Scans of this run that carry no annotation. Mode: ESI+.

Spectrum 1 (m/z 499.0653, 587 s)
90.972/7 158.961/20 213.148/6 213.221/10 226.949/100 226.988/7 227.951/8 283.172/6 291.717/7 293.995/5 294.934/6 296.998/6 298.021/5 318.032/5 325.029/6 362.926/20 388.863/4 404.065/6 430.915/5 431.924/4 457.697/4 463.273/6 477.897/7 495.553/6 496.302/9 496.565/6 496.816/7 497.224/12 497.269/7 497.309/5 497.348/15

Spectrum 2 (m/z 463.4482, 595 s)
217.078/62 218.911/58 226.948/100 227.959/82 249.100/75 266.075/58 270.972/68 270.995/32 272.113/63 280.111/68 293.952/62 374.375/45 392.890/60 393.217/37 394.896/63 397.066/72 426.127/32 460.282/87 461.081/42 461.115/63 461.167/58 461.235/73 461.273/38 461.389/57

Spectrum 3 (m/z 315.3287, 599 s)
119.087/65 179.049/45 227.957/39 234.093/33 257.097/30 257.182/37 258.094/51 265.262/39 275.238/41 277.246/15 278.228/62 310.883/43 311.863/20 312.134/26 313.098/33 313.206/100 313.365/35

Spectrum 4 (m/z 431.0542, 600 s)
145.008/19 153.026/15 158.960/39 159.965/25 226.951/100 228.949/15 252.893/23 361.139/20 429.243/21 429.330/15

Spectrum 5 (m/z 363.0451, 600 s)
152.148/30 158.964/100 168.009/5 226.950/99 227.260/13 227.948/25 361.117/35 361.154/38 361.203/25

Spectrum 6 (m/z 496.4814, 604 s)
165.993/94 201.039/38 206.876/56 226.954/61 235.920/56 264.844/40 302.005/54 303.892/29 329.286/36 351.934/8 373.210/61 411.991/44 414.896/38 427.173/56 430.911/54 439.178/58 443.048/43 492.987/81 493.224/38 493.287/74 494.567/100

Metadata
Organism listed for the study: Homo sapiens
MS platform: maXis
Study: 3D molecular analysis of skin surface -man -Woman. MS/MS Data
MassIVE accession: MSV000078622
